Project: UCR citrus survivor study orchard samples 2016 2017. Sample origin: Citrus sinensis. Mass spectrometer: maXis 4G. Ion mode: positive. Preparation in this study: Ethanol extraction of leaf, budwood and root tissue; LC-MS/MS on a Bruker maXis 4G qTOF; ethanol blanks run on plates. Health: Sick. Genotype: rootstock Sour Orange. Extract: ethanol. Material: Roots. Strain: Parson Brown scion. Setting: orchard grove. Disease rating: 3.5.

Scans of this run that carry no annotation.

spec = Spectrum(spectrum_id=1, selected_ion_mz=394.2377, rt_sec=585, x=[97.967,121.028,122.031,123.035,207.941,219.120,233.099,271.006,288.876,292.902,300.864,326.166,337.094,337.134,342.905,350.133,350.885,353.285,354.169,354.296,357.132,360.280,361.723,362.684,363.894,377.201,391.188,394.240], RelativeIntensity=[5,100,16,7,6,5,5,7,5,5,6,14,5,5,7,5,6,5,5,6,4,5,6,6,5,6,6,14])

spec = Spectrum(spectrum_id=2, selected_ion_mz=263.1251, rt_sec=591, x=[97.039,162.033,168.040,169.044,177.052,177.211,178.047,186.052,187.054,190.046,198.057,199.052,201.072,206.056,207.067,222.103,230.095,231.103,236.974,239.017,240.108,242.827,245.092,249.116,250.118,252.092,252.118,258.120], RelativeIntensity=[3,3,6,6,12,3,6,5,6,4,6,5,3,6,5,6,6,16,3,3,100,3,4,39,5,3,14,10])

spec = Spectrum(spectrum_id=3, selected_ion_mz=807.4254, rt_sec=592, x=[119.086,121.105,135.148,163.147,187.037,189.055,201.056,203.067,229.088,235.089,255.100,261.158,269.114,282.117,283.128,325.149,403.190,404.187,405.152,405.241,406.244,423.329,427.226,428.230,429.264,467.139,469.170,807.423], RelativeIntensity=[3,9,3,5,4,22,4,4,4,3,11,4,4,4,3,4,48,12,4,33,12,4,100,21,4,3,3,5])

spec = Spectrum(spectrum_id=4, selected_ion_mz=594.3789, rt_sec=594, x=[216.125,243.064,258.135,266.071,295.846,303.683,311.671,321.185,335.194,362.227,364.720,384.155,393.758,396.790,402.249,410.754,411.248,414.857,418.763,467.298,472.285,472.788,484.020,529.338,573.857,575.131,580.378,594.381], RelativeIntensity=[4,4,3,3,4,4,4,4,4,3,5,4,4,4,4,9,3,4,5,8,5,4,3,3,3,4,4,100])

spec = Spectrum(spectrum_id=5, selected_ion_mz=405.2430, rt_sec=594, x=[81.069,107.089,109.104,119.085,121.101,131.049,159.046,163.146,164.152,189.055,199.037,203.035,203.072,229.086,243.103,255.101,257.119,261.095,267.101,269.108,270.116,281.118,295.146,297.145,311.172,349.150,403.187,405.241], RelativeIntensity=[10,12,13,8,10,15,12,43,7,100,7,7,30,9,19,91,9,7,11,9,9,19,7,12,9,8,10,51])

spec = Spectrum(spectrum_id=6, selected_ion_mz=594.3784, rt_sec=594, x=[80.056,229.086,284.138,297.694,307.185,337.104,354.210,380.709,381.217,397.161,401.775,405.209,410.751,411.264,416.250,449.282,458.334,467.279,472.294,472.782,480.208,480.808,534.260,537.342,545.464,562.190,577.203,594.377], RelativeIntensity=[1,1,1,1,1,1,2,1,1,1,1,1,2,1,3,1,1,1,1,1,1,1,2,1,1,1,1,100])

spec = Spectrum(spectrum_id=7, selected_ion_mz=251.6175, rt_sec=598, x=[116.064,122.056,150.033,157.032,158.047,159.016,159.038,168.045,169.050,169.101,177.049,178.037,186.052,189.056,197.097,205.060,209.095,212.241,214.929,222.097,226.839,227.149,231.102,231.191,231.977,239.009,249.063,249.119], RelativeIntensity=[15,16,13,18,20,12,32,100,22,15,91,14,70,36,15,12,13,17,13,25,17,14,59,15,14,12,15,24])

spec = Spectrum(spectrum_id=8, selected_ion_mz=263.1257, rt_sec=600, x=[84.960,165.058,168.046,168.204,171.022,171.048,177.052,178.048,186.052,189.054,193.196,197.067,198.063,206.075,207.066,213.080,222.102,229.087,231.102,240.110,240.812,241.114,246.082,249.113,251.923,252.123,260.006,261.124], RelativeIntensity=[9,10,34,15,11,10,57,12,92,11,11,12,11,15,12,10,52,11,45,100,11,12,11,32,10,41,12,19])

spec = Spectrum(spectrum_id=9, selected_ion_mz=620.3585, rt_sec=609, x=[86.097,120.085,121.041,166.048,234.013,248.913,257.070,288.086,291.102,310.192,323.178,332.960,359.856,363.196,376.802,383.212,401.014,402.168,444.761,472.523,478.352,483.258,493.289,515.248,548.772,575.827,610.344,620.360], RelativeIntensity=[26,17,11,9,8,11,8,8,9,7,9,8,10,8,11,13,8,14,19,10,8,11,12,12,9,8,8,100])

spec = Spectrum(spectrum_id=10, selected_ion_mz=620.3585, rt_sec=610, x=[86.097,120.080,121.031,217.115,236.101,257.076,271.100,307.904,313.149,314.138,337.185,368.192,381.200,388.216,433.749,465.245,509.791,513.102,516.262,540.003,551.324,555.214,577.079,577.214,606.350,612.347,618.858,620.356], RelativeIntensity=[11,11,6,6,7,7,8,8,7,8,8,8,8,8,7,14,7,7,10,8,8,11,8,8,10,10,14,100])

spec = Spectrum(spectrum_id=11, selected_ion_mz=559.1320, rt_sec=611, x=[223.065,224.065,225.041,227.039,236.215,276.163,287.006,295.047,301.059,317.085,356.062,357.071,369.237,373.099,374.106,375.088,447.113,448.113,466.761,474.269,511.986,515.954,534.151,545.161,551.358,556.381,557.409,559.133], RelativeIntensity=[1,1,1,1,1,1,1,1,4,1,1,1,1,4,1,1,1,1,1,1,1,1,1,1,1,1,1,100])

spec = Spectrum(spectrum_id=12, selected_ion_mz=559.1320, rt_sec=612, x=[223.065,224.067,225.050,226.042,297.084,299.079,300.058,301.064,302.057,357.069,358.074,371.097,372.101,373.099,374.110,559.131], RelativeIntensity=[1,1,2,1,1,1,1,1,1,1,1,1,1,4,1,100])

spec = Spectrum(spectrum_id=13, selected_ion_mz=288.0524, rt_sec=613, x=[132.960,151.026,167.053,169.041,185.017,197.015,204.966,206.986,212.887,223.040,225.001,225.047,225.066,227.043,235.892,240.925,241.024,244.024,257.059,267.793,273.958,280.229,281.025,281.923,282.976,283.977,284.091,288.052], RelativeIntensity=[6,5,4,6,7,5,5,5,5,8,8,8,6,7,5,6,8,6,5,5,5,7,8,9,7,5,8,100])

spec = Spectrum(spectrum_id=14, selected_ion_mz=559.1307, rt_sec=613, x=[223.063,224.061,225.045,225.076,226.043,227.021,227.044,228.047,285.017,287.010,299.060,300.066,301.067,355.079,356.068,357.066,371.099,372.098,373.101,374.105,559.132], RelativeIntensity=[2,1,1,1,1,1,1,1,1,1,1,1,1,1,1,1,1,1,4,2,100])

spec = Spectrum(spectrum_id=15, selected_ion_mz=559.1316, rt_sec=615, x=[163.994,197.899,201.921,210.032,212.007,223.066,225.053,227.050,247.005,267.267,270.940,283.044,323.237,355.072,361.032,366.862,366.919,371.103,373.104,384.914,427.180,436.342,477.276,515.201,515.911,516.196,540.785,559.131], RelativeIntensity=[2,2,1,1,1,2,2,3,1,1,1,2,1,2,1,2,1,1,8,2,3,2,2,3,2,1,1,100])

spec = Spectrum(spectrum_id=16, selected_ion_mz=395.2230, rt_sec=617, x=[133.104,189.059,223.116,225.025,231.110,240.077,241.081,257.115,258.122,260.135,267.099,281.123,295.129,309.151,324.134,327.155,337.175,338.199,339.157,353.177,354.185,365.175,367.236,370.005,379.193,379.317,393.343,395.222], RelativeIntensity=[3,4,3,3,3,3,4,3,3,4,4,5,4,8,3,3,14,3,6,6,3,17,5,4,4,3,3,100])

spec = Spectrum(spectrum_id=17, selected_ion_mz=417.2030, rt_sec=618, x=[83.049,107.967,138.979,175.998,181.006,244.107,259.099,311.222,312.321,331.297,339.212,341.184,350.796,355.194,365.220,368.802,369.849,379.262,379.368,381.831,382.270,387.248,395.909,398.837,400.301,404.314,410.843,417.204], RelativeIntensity=[10,10,9,8,6,6,7,16,9,7,13,14,10,17,6,9,5,7,9,8,14,11,8,6,7,14,8,100])

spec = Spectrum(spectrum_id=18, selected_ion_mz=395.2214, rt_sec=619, x=[133.104,141.069,169.062,187.992,216.112,217.041,223.085,228.079,265.090,281.862,290.007,297.122,306.086,307.139,309.148,321.151,324.183,353.179,362.346,365.179,367.231,368.235,368.967,369.825,372.194,384.772,384.900,395.222], RelativeIntensity=[6,6,7,8,6,7,6,7,9,8,10,7,6,12,13,8,7,10,10,22,17,7,9,8,6,11,9,100])

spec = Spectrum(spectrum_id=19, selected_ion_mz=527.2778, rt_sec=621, x=[101.074,105.069,143.999,148.063,161.131,177.111,219.099,241.074,268.914,279.230,327.060,327.874,343.899,365.136,365.914,379.814,388.394,410.844,425.212,426.209,449.296,450.471,465.364,465.418,465.758,487.157,501.043,527.275], RelativeIntensity=[4,4,4,3,8,5,4,3,3,3,3,3,5,15,3,4,4,3,35,9,9,3,4,3,4,3,3,100])

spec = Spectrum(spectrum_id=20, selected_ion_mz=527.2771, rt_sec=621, x=[116.060,121.027,154.077,167.029,209.057,254.932,323.228,337.100,361.754,361.815,361.846,365.135,366.163,377.245,398.827,425.113,425.149,425.206,426.216,462.176,470.043,488.813,507.064,507.194,519.527,524.823,525.294,527.279], RelativeIntensity=[8,6,5,8,8,5,5,6,5,6,5,19,10,5,8,5,5,19,13,6,7,5,5,5,6,6,6,100])

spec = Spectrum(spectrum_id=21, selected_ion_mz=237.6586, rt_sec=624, x=[83.089,85.102,95.082,112.973,119.001,121.065,121.103,125.135,128.100,130.995,131.004,136.069,149.011,152.106,167.023,174.895,185.021,190.038,208.095,208.147,217.145,219.064,224.048,226.151], RelativeIntensity=[17,17,22,8,6,8,11,26,8,6,10,8,89,13,27,5,9,17,14,12,50,7,7,100])

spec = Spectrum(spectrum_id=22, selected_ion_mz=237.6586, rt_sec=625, x=[85.100,112.993,131.000,137.962,148.980,149.011,152.083,155.976,167.029,168.925,179.181,192.904,203.942,208.140,217.141,221.176,226.148,235.101,236.137], RelativeIntensity=[7,14,35,6,5,100,6,12,27,8,5,7,9,12,39,11,80,10,9])

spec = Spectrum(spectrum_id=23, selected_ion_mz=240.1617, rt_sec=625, x=[85.102,95.083,97.100,100.993,109.103,113.130,130.981,131.002,131.051,132.005,149.011,149.871,150.018,153.012,167.023,172.030,190.036,198.220,208.112,208.141,208.165,210.005,217.118,217.146,218.144,221.861,226.151,233.156], RelativeIntensity=[11,5,4,6,3,6,3,38,5,3,58,6,4,5,31,3,5,3,3,16,3,3,10,70,11,4,100,4])

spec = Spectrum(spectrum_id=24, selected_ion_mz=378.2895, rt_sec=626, x=[85.101,95.067,95.085,112.029,121.034,131.004,149.012,167.021,181.160,203.119,223.049,226.149,245.158,254.167,267.267,268.268,285.288,323.218,325.233,341.238,341.303,342.238,342.308,359.246,359.317,360.254,360.318,378.289], RelativeIntensity=[2,1,2,4,4,3,3,2,2,2,8,2,6,3,6,2,2,3,2,10,13,3,5,16,4,5,2,100])

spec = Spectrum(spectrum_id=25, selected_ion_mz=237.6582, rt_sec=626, x=[95.085,97.099,116.987,119.003,127.144,131.001,149.013,167.020,177.103,178.097,202.870,211.945,213.054,213.919,217.145,226.006,226.146,228.877,231.942], RelativeIntensity=[9,8,13,8,13,43,56,39,14,9,10,8,7,18,23,6,100,11,9])

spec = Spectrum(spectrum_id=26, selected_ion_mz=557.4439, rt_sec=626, x=[112.028,131.002,149.011,223.048,226.155,245.158,254.163,267.272,323.224,341.237,341.302,342.239,359.244,360.253,377.249,378.288,378.793,379.213,379.291,381.288,398.804,399.302,415.272,416.273,514.191,515.206,516.197,557.443], RelativeIntensity=[6,6,3,8,3,15,4,3,3,14,3,2,24,4,3,100,43,2,12,2,6,2,7,2,1,2,2,27])

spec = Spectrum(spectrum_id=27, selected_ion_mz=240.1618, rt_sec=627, x=[81.073,83.087,86.108,95.080,109.105,121.946,131.000,131.039,149.013,159.044,167.021,172.016,174.903,175.904,189.055,192.910,201.050,208.142,208.215,208.843,217.144,218.150,223.178,223.216,226.108,226.153,227.156,233.928], RelativeIntensity=[9,12,7,15,7,12,30,13,70,11,17,10,13,7,8,8,8,25,7,8,92,17,9,10,13,100,11,10])

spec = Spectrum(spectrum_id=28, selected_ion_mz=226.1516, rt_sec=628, x=[115.052,117.982,119.971,122.062,137.130,139.985,141.938,143.960,155.060,156.978,158.078,159.039,167.095,175.038,184.893,184.983,187.052,198.127,201.977,204.988,210.919,211.109,212.142,214.065,219.913], RelativeIntensity=[100,90,55,68,71,68,35,71,77,61,94,94,68,65,58,58,71,68,35,61,52,77,94,45,71])

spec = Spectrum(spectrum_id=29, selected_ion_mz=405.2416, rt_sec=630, x=[103.063,139.839,171.079,198.999,203.061,211.074,226.108,227.071,228.077,230.067,241.050,243.101,244.107,261.717,278.824,294.813,298.855,317.904,326.695,336.154,345.229,361.220,363.096,364.803,376.689,401.989,403.201,405.241], RelativeIntensity=[5,4,6,5,4,6,4,21,3,4,5,47,3,3,4,5,3,4,6,5,4,3,4,3,4,4,8,100])

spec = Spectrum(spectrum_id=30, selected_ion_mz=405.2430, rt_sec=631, x=[99.980,107.086,147.037,185.063,193.110,197.068,201.084,211.069,212.080,213.061,227.067,241.082,243.048,243.101,244.105,279.133,281.112,333.836,360.059,364.795,372.213,380.899,381.041,382.755,401.852,402.867,403.184,405.244], RelativeIntensity=[2,2,2,2,3,4,2,4,2,2,5,3,3,44,3,3,4,3,2,3,3,2,2,3,3,5,2,100])

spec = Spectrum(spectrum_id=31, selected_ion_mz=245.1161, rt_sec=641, x=[116.971,128.062,131.045,174.063,175.037,187.042,189.054,191.831,203.138,204.895,209.146,212.072,212.146,220.882,221.148,222.877,223.850,228.075,228.880,229.081,230.879,233.905,238.918,239.200,239.891,245.114], RelativeIntensity=[10,6,10,7,9,8,28,6,10,11,7,10,55,7,38,13,13,10,8,7,11,7,23,8,7,100])

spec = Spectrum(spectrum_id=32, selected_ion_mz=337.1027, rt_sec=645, x=[99.987,127.149,163.139,172.938,213.870,226.226,240.921,243.063,248.789,253.835,257.890,302.868,303.944,304.146,306.903,308.850,310.846,312.873,313.871,315.166,324.402,325.094,333.863,335.165,337.108], RelativeIntensity=[9,4,4,4,3,8,7,6,7,6,3,5,6,4,5,5,4,7,5,9,6,7,15,5,100])

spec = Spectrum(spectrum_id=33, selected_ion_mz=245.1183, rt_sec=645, x=[132.059,188.070,189.059,194.888,203.128,211.919,212.145,221.150,243.281], RelativeIntensity=[97,60,40,60,60,27,60,100,77])

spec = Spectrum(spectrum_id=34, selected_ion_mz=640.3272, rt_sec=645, x=[120.993,121.033,122.058,133.103,145.109,150.053,166.048,167.054,203.070,205.077,234.111,245.078,263.057,310.181,328.195,329.192,360.111,396.246,397.262,465.438,475.324,488.260,500.918,513.313,580.715,585.423,637.068,640.329], RelativeIntensity=[6,9,5,5,8,14,64,5,37,6,6,9,6,6,8,6,5,42,14,8,5,6,5,5,7,8,8,100])

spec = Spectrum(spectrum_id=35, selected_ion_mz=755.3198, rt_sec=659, x=[121.029,131.000,251.055,283.704,287.090,305.075,315.992,318.054,323.809,334.046,334.124,335.126,336.127,337.104,352.126,375.120,403.181,404.194,405.197,573.506,614.246,663.707,666.944,695.170,707.079,726.523,729.228,755.318], RelativeIntensity=[5,6,5,8,5,5,7,7,5,6,27,36,8,9,5,7,29,13,10,7,6,5,5,7,10,5,5,100])

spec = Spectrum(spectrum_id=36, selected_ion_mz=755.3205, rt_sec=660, x=[85.092,157.018,184.074,200.949,225.131,293.054,313.275,316.853,319.047,319.092,324.298,334.119,335.124,345.811,375.149,376.106,403.189,404.180,467.930,529.767,538.094,589.427,678.648,690.922,708.348,729.041,753.415,755.323], RelativeIntensity=[4,5,7,4,5,5,8,8,4,6,7,49,31,4,5,4,21,13,5,4,5,5,5,7,5,5,5,100])

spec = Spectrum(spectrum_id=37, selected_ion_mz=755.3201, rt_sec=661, x=[80.949,82.946,171.070,184.077,269.827,271.099,284.832,287.968,311.031,320.976,334.117,335.129,336.130,376.125,403.133,403.192,404.188,433.943,435.321,453.705,479.265,496.255,577.706,638.143,692.984,707.479,730.900,755.321], RelativeIntensity=[12,8,10,16,8,7,8,8,10,7,63,30,9,7,11,35,11,7,8,8,7,8,7,12,10,9,10,100])

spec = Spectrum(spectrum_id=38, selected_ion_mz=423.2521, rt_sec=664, x=[116.984,132.994,145.005,158.980,174.993,176.982,178.990,185.000,189.006,199.002,212.131,213.047,213.107,234.095,284.817,296.862,299.107,357.211,362.833,376.025,377.219,378.863,395.233,400.235,402.179,402.234,404.895,418.244], RelativeIntensity=[12,17,10,14,19,15,12,12,24,10,11,15,11,10,14,10,11,12,12,11,100,11,57,47,10,15,10,12])

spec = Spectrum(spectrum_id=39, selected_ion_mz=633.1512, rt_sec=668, x=[91.056,105.068,223.063,224.066,225.041,250.164,267.996,268.984,283.034,286.003,287.003,299.076,301.046,355.071,356.072,357.073,359.032,371.101,372.106,373.075,373.103,374.101,381.035,431.088,505.260,571.584,611.103,633.150], RelativeIntensity=[2,1,3,2,3,1,1,1,2,2,2,2,3,4,1,6,2,4,3,1,4,2,1,1,2,1,2,100])

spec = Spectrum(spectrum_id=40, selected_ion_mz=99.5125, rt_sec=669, x=[82.061,88.005,97.010,98.006], RelativeIntensity=[12,24,100,11])

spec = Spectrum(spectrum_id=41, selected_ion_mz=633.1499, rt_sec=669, x=[167.056,223.063,224.068,225.051,227.038,229.020,270.971,285.005,286.015,287.014,297.082,299.066,300.067,301.058,355.073,356.073,357.067,358.066,360.027,371.102,372.098,373.099,374.099,375.085,376.078,431.086,447.118,633.150], RelativeIntensity=[1,4,1,2,2,1,1,1,1,1,2,3,2,2,2,2,6,1,1,2,2,7,1,1,1,1,1,100])

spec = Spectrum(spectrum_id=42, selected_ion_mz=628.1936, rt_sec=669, x=[167.052,174.023,223.064,224.064,225.043,226.047,227.044,266.999,281.050,285.007,286.003,297.083,299.061,300.062,301.056,355.069,356.073,357.070,359.032,360.027,371.101,372.100,373.100,374.097,389.110,429.086,445.121,446.124], RelativeIntensity=[18,5,60,17,32,8,4,13,11,35,5,19,44,13,8,46,11,13,13,5,100,45,18,5,5,8,30,13])

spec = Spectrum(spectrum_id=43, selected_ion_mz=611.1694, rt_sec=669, x=[91.057,167.055,223.065,225.045,281.053,285.009,286.012,297.085,299.063,303.015,355.069,356.021,356.074,357.063,358.068,359.034,361.032,371.099,372.101,373.092,374.104,429.086,429.323,445.123,446.126,447.128,448.121,557.274], RelativeIntensity=[7,7,32,17,7,37,5,13,25,6,100,8,36,17,5,12,5,92,25,11,5,7,4,13,8,5,5,5])

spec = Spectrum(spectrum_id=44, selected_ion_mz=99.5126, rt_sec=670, x=[79.003,88.004,97.010,98.005], RelativeIntensity=[21,54,100,18])

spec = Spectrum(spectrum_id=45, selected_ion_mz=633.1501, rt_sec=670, x=[123.080,223.066,224.066,227.037,267.006,283.049,285.008,286.008,287.009,299.057,300.065,324.002,355.074,356.065,357.065,358.070,361.028,371.099,372.100,373.096,375.891,431.090,446.114,447.141,448.119,570.085,584.035,633.151], RelativeIntensity=[1,4,1,2,1,2,3,1,2,1,4,1,2,1,4,1,1,3,3,5,1,1,1,1,1,1,1,100])

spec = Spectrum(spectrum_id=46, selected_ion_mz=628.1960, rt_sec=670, x=[167.054,207.034,223.062,224.071,225.043,226.052,281.052,283.035,285.010,287.007,297.087,299.062,300.064,355.068,356.070,357.062,358.070,359.026,371.103,372.104,374.094,397.384,429.088,430.092,445.123,446.129,562.687,625.422], RelativeIntensity=[7,10,30,5,30,7,12,8,18,14,8,49,10,52,23,6,6,25,100,10,6,7,9,8,29,8,6,8])

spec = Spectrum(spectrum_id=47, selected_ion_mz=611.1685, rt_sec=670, x=[191.002,223.064,225.041,226.046,238.912,251.043,262.162,266.997,268.983,281.054,285.008,287.004,297.071,299.063,300.058,303.019,326.072,355.073,356.073,357.072,359.036,360.031,371.102,372.103,373.099,446.115,536.708,589.618], RelativeIntensity=[10,16,46,11,10,9,12,23,14,20,42,11,12,31,10,14,12,56,41,13,37,9,100,17,14,17,9,11])

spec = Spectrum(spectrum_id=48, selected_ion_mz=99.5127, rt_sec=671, x=[88.008,90.508,97.009,97.513,98.008,99.511], RelativeIntensity=[18,15,78,25,19,100])

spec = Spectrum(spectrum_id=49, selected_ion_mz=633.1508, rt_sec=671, x=[87.041,97.103,149.042,223.064,227.043,228.107,268.995,287.000,357.061,358.060,359.016,360.026,364.802,371.102,373.081,374.104,381.819,430.734,437.790,476.686,487.789,574.669,590.964,602.831,631.235,631.423,631.490,633.144], RelativeIntensity=[3,4,4,6,7,4,4,5,6,4,4,4,6,6,6,5,4,3,5,4,4,5,4,4,4,6,4,100])

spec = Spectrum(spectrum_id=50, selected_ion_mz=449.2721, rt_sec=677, x=[105.075,173.094,198.061,216.040,241.088,241.160,245.107,253.087,257.091,283.091,293.152,297.122,298.110,313.137,321.807,325.146,338.188,339.160,346.017,346.976,351.119,351.161,365.169,368.773,380.191,381.207,382.208,449.269], RelativeIntensity=[5,5,6,5,6,5,5,5,7,12,5,7,5,6,5,24,5,26,6,6,6,6,9,5,6,100,14,47])

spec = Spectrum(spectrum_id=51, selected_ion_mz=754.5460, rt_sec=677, x=[123.042,157.017,179.182,184.073,185.073,190.095,198.090,245.014,264.999,292.112,298.017,358.196,381.202,388.958,403.189,414.996,429.228,450.097,535.686,548.636,549.814,591.144,620.072,625.643,710.300,715.330,720.631,754.546], RelativeIntensity=[3,7,6,43,5,5,4,4,4,4,4,3,3,4,8,6,4,4,3,4,3,4,3,4,4,4,3,100])
